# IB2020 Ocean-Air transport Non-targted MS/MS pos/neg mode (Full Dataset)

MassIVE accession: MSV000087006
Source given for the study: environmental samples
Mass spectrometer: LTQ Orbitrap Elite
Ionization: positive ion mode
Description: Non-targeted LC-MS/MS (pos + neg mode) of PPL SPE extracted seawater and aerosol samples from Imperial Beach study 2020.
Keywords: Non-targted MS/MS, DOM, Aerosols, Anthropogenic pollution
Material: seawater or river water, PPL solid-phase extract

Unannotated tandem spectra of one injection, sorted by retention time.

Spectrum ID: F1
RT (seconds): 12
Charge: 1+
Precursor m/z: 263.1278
#MZ	rel_int
133.1004	25.2
175.1111	29.7
189.0905	33.4
189.1266	31.8
189.1633	34.9
203.0691	42.4
203.1058	100.0
203.1421	40.5
203.1788	32.0
217.0847	26.5
217.1212	66.9
217.1583	32.5
231.0999	34.0
231.1367	26.8
245.0780	29.2
245.1156	88.5
245.1521	65.7
245.2251	25.0

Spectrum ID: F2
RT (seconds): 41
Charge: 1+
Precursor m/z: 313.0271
#MZ	rel_int
163.0273	2.3
169.1335	1.1
181.0376	1.7
189.0425	0.9
207.0535	7.9
225.0643	0.8
231.0535	3.1
233.0691	55.5
249.0653	1.0
251.0797	49.4
253.1205	0.6
274.0961	1.2
295.1323	0.9
295.1678	0.9
299.0269	0.7
313.0256	100.0

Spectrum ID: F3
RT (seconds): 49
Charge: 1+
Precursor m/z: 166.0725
#MZ	rel_int
138.0545	1.8
148.0387	0.6
148.0752	1.7
161.0297	0.9
166.0721	100.0

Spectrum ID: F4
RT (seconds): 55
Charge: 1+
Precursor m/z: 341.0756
#MZ	rel_int
110.0707	1.7
156.0763	2.8
209.0915	2.4
217.0915	2.6
226.1187	1.2
261.1176	100.0
295.1358	1.1
323.1269	1.6
341.0743	32.7

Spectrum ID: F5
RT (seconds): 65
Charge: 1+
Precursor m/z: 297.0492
#MZ	rel_int
122.0708	1.9
191.0759	4.3
217.0914	100.0
235.1020	12.6
297.0482	64.8

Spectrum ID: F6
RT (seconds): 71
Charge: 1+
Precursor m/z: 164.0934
#MZ	rel_int
136.0749	0.9
140.0614	1.8
146.0595	1.3
164.0926	100.0

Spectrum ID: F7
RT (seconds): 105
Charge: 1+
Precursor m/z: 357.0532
#MZ	rel_int
207.0537	3.0
233.0693	6.5
251.0799	3.8
277.0954	100.0
278.0987	9.9
295.1060	2.9
357.0521	97.3

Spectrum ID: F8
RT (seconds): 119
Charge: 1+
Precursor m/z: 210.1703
#MZ	rel_int
73.0655	4.9
101.0592	3.0
115.0749	100.0
121.0282	6.5
124.0755	3.1
140.1064	2.6
150.0545	3.2
150.0908	2.5
156.0287	2.5
164.0680	6.2
164.0799	3.5
164.1062	3.9
178.0830	2.5
182.0777	4.5
192.0639	6.6
192.1007	12.8
192.1333	3.2
193.1295	4.5

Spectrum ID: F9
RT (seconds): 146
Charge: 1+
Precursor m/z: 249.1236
#MZ	rel_int
231.1120	3.1
249.1213	100.0

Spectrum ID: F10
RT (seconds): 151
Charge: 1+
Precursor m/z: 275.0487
#MZ	rel_int
275.0481	100.0
275.1040	3.5
275.1447	18.9

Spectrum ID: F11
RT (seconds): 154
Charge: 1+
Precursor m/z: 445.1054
#MZ	rel_int
233.0691	1.0
277.0955	2.2
321.1215	3.5
365.1475	62.8
366.1509	9.2
445.1041	100.0

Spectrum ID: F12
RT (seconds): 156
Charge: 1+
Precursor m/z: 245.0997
#MZ	rel_int
83.0503	11.1
84.0536	5.8
85.0244	15.8
85.0294	72.3
86.0276	6.4
86.0328	29.6
101.0606	4.4
158.0603	5.0
185.0812	33.8
186.0837	100.0
199.1797	4.1
214.1421	5.1
227.0848	6.0
227.1163	16.1
227.1407	4.0
235.1066	10.6

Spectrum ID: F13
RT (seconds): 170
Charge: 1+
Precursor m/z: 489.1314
#MZ	rel_int
233.0688	1.1
251.0795	0.8
259.0846	0.6
277.0950	1.9
303.1107	0.8
321.1212	1.3
365.1472	2.8
391.1628	0.5
409.1734	40.0
410.1768	7.7
411.1770	0.9
489.1297	100.0

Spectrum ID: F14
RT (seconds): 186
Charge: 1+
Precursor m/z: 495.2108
#MZ	rel_int
62.0244	36.2
95.0491	37.1
117.8713	40.1
119.9449	36.2
142.0726	44.8
144.0811	100.0
194.2287	47.7
265.2334	43.0
327.2056	42.0
358.9670	44.5
373.2218	38.5
394.1867	44.9
405.1726	42.9
477.1924	89.3

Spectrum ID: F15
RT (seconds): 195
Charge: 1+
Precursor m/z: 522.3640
#MZ	rel_int
135.1162	18.8
152.1427	100.0
182.8395	4.2
393.1880	10.3

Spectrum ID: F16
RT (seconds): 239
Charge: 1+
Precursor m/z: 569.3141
#MZ	rel_int
569.3126	100.0

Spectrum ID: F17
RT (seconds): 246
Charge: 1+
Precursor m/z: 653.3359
#MZ	rel_int
212.2002	7.4
653.3334	100.0

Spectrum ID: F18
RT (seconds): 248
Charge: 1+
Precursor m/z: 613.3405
#MZ	rel_int
613.3378	100.0

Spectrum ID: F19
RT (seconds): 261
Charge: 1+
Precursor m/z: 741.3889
#MZ	rel_int
741.3846	100.0
741.5493	2.9

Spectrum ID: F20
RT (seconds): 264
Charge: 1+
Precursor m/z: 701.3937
#MZ	rel_int
701.3900	100.0

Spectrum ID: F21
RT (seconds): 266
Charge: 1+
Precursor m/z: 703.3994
#MZ	rel_int
702.3931	26.8
703.3959	100.0

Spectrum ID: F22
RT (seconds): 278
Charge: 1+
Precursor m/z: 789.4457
#MZ	rel_int
789.4420	100.0

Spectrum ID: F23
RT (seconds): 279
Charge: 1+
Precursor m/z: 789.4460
#MZ	rel_int
789.4418	100.0
789.5666	3.4
789.6228	3.0

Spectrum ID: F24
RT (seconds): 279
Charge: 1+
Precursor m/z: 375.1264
#MZ	rel_int
303.1769	1.2
375.1244	100.0

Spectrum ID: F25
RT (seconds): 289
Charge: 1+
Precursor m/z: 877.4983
#MZ	rel_int
877.4938	100.0
877.7067	2.9

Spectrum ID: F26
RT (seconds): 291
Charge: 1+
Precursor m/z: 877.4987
#MZ	rel_int
877.4941	100.0
877.7062	2.9

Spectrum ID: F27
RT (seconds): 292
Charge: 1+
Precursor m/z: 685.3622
#MZ	rel_int
685.3593	100.0
685.5055	2.7

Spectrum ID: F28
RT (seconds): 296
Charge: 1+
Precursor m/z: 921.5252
#MZ	rel_int
921.5194	100.0
921.7482	3.0

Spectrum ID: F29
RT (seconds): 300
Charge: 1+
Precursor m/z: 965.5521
#MZ	rel_int
965.5460	100.0
965.7108	5.7
965.7919	4.0

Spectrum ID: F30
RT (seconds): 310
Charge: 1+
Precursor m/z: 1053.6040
#MZ	rel_int
1053.5981	100.0
1053.7899	4.4
1053.8767	3.7

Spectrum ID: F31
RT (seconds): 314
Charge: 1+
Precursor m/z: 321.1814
#MZ	rel_int
255.0706	12.3
296.1116	11.1
321.1825	100.0

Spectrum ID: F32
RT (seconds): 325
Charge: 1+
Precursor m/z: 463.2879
#MZ	rel_int
142.1217	0.7
216.1587	9.0
274.2003	8.9
463.2934	100.0

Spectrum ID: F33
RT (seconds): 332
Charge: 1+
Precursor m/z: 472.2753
#MZ	rel_int
59.0489	1.8
100.0755	1.6
101.0590	13.2
115.0748	2.6
117.0541	33.0
126.0909	3.3
149.1253	1.9
161.0802	5.2
169.1337	2.5
170.1365	3.3
180.1014	4.9
192.1013	8.0
281.1116	3.1
292.2025	2.4
324.2014	1.9
329.1486	10.9
347.1584	100.0
466.4539	1.7

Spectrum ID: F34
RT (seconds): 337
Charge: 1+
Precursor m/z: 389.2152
#MZ	rel_int
389.1757	12.7
389.2115	100.0
389.2496	36.0

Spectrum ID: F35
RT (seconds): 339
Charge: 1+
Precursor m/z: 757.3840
#MZ	rel_int
757.3754	100.0

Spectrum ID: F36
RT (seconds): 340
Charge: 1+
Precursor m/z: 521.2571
#MZ	rel_int
520.1693	3.6
521.1760	100.0
521.2504	30.7

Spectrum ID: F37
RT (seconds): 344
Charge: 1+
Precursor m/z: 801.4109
#MZ	rel_int
801.4009	100.0

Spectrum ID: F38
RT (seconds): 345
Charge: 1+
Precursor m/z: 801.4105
#MZ	rel_int
801.3774	100.0
801.6662	4.7

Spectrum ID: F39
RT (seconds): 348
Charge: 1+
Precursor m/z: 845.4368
#MZ	rel_int
845.4284	100.0

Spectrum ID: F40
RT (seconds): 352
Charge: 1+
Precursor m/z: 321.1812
#MZ	rel_int
244.1332	15.5
272.1276	66.4
289.1537	58.8
321.1844	100.0

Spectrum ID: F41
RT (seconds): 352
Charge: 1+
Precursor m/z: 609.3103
#MZ	rel_int
608.2210	3.9
609.2303	14.6
609.3071	100.0

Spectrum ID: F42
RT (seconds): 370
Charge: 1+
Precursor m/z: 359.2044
#MZ	rel_int
359.1677	40.4
359.2044	100.0

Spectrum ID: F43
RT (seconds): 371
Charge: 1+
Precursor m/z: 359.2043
#MZ	rel_int
359.1674	21.1
359.2025	100.0

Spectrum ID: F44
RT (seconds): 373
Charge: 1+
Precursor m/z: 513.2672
#MZ	rel_int
512.2532	10.3
513.2652	100.0

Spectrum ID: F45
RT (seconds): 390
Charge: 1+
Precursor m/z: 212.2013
#MZ	rel_int
155.1426	2.0
212.2005	100.0

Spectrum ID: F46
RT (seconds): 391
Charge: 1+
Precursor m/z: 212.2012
#MZ	rel_int
155.1428	1.9
212.2007	100.0

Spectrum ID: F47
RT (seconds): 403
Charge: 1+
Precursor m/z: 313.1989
#MZ	rel_int
271.1511	2.7
313.1978	100.0

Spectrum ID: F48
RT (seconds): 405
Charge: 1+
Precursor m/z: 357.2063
#MZ	rel_int
69.0445	4.0
158.9756	100.0
164.0705	5.3
255.0075	18.8
289.0019	56.8
297.1805	3.6
315.1766	4.6

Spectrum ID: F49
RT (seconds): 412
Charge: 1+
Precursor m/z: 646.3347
#MZ	rel_int
148.0751	66.5
180.1013	100.0
181.1049	9.5
182.1169	22.3
208.0961	32.4
247.1799	12.0
260.1272	15.2
278.1378	45.0
305.1851	8.7
307.2006	21.5
333.1798	19.0
336.1432	12.9
443.2161	19.8
461.2267	67.1
462.2309	9.6
503.2375	17.5
521.2476	16.4
646.3299	14.9

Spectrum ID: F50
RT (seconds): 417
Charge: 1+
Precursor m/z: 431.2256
#MZ	rel_int
359.2033	44.9
360.2067	15.3
361.2091	1.2
431.2238	100.0

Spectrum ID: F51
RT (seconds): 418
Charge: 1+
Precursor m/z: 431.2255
#MZ	rel_int
359.2029	44.3
360.2063	17.0
361.2105	1.1
431.2231	100.0

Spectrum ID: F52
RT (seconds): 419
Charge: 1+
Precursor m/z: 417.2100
#MZ	rel_int
417.2025	100.0
417.2444	40.7

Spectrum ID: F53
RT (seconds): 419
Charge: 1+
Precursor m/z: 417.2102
#MZ	rel_int
130.0859	100.0

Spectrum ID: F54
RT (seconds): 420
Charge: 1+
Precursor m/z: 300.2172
#MZ	rel_int
287.9994	100.0

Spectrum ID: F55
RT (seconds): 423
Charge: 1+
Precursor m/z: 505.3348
#MZ	rel_int
505.2637	10.0
505.3334	100.0

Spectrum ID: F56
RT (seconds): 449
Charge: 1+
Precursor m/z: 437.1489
#MZ	rel_int
436.0976	5.3
437.1059	8.7
437.2112	100.0
437.3083	21.9

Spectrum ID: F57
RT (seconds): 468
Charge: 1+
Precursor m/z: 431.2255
#MZ	rel_int
430.3310	10.0
431.2240	100.0
431.3321	5.4

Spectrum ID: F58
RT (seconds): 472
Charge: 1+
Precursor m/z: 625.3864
#MZ	rel_int
180.1017	1.4
318.1890	1.0
373.2101	9.2
374.2135	20.6
375.2166	19.4
498.2926	8.1
499.2971	45.0
500.3000	100.0
625.3856	28.6

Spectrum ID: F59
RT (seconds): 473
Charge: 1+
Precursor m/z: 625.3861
#MZ	rel_int
180.1026	1.2
318.1908	1.2
373.2106	9.7
374.2142	21.1
375.2168	17.3
498.2936	9.3
499.2978	43.6
500.3004	100.0
625.3845	29.5

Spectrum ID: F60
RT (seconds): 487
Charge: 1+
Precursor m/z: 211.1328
#MZ	rel_int
211.0537	2.2
211.1324	100.0

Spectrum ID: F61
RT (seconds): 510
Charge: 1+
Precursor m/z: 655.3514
#MZ	rel_int
50.0504	4.9
67.0040	5.2
77.0797	5.5
77.1002	5.6
122.9945	5.4
141.8474	5.5
146.8320	5.4
172.8176	7.3
182.0629	6.5
198.8339	5.6
224.0734	67.5
230.2313	5.5
307.1466	36.4
310.7144	6.1
349.1571	100.0
490.7794	6.1
503.2154	5.9
610.2434	6.1

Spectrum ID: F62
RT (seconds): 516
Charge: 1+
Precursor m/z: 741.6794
#MZ	rel_int
214.2519	100.0
215.2552	47.4
216.2586	9.8
243.1140	1.1
268.2621	25.5
371.3258	1.3
373.1730	3.3
428.3093	3.7
429.3153	4.5
699.9597	1.1

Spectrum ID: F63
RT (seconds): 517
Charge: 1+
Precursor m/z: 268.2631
#MZ	rel_int
211.2052	0.7
268.2630	100.0

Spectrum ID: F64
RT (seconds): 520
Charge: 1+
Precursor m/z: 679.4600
#MZ	rel_int
679.4568	100.0

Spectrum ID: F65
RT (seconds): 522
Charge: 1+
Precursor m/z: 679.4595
#MZ	rel_int
679.4570	100.0
679.6005	2.7

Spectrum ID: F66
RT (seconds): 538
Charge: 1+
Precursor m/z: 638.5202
#MZ	rel_int
167.1042	1.9
262.1991	3.6
276.2140	1.5
286.2735	1.4
288.2153	1.2
344.3123	3.6
388.3391	2.5
402.3556	6.3
416.3340	1.7
416.3748	1.3
446.3818	59.4
447.3847	6.8
460.3991	32.1
461.4016	4.4
480.3507	3.4
504.4238	6.1
562.4634	1.8
638.5168	100.0

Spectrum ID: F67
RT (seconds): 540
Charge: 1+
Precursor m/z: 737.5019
#MZ	rel_int
402.3560	1.0
737.4988	100.0

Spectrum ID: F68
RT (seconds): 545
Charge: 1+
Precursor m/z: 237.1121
#MZ	rel_int
181.0487	100.0

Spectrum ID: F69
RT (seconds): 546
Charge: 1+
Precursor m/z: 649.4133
#MZ	rel_int
460.3977	2.2
649.4108	100.0

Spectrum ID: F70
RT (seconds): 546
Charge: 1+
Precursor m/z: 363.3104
#MZ	rel_int
362.0104	23.8
362.0982	36.0
363.0204	59.5
363.0825	90.7
363.1107	100.0
363.1600	43.5
363.2003	30.8
363.2260	29.1
363.2686	17.0
363.3013	16.3

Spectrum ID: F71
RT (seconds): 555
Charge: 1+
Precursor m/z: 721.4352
#MZ	rel_int
56.0201	4.0
70.9218	4.2
115.9117	4.6
140.1619	4.6
197.8290	5.2
289.2929	4.4
289.9637	4.0
298.3273	7.1
453.7651	4.4
513.2197	4.3
568.9590	4.2
605.8293	5.0
626.5414	4.2
627.4719	4.6
640.4128	4.7
649.4089	27.3
660.2466	4.7
721.4280	100.0

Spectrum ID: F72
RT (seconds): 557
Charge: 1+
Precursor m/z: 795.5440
#MZ	rel_int
795.5403	100.0

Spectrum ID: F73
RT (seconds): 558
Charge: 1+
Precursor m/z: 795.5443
#MZ	rel_int
795.5410	100.0
795.6716	3.0
795.7239	3.0

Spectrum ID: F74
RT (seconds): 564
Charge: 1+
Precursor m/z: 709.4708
#MZ	rel_int
707.4518	6.4
709.4669	100.0
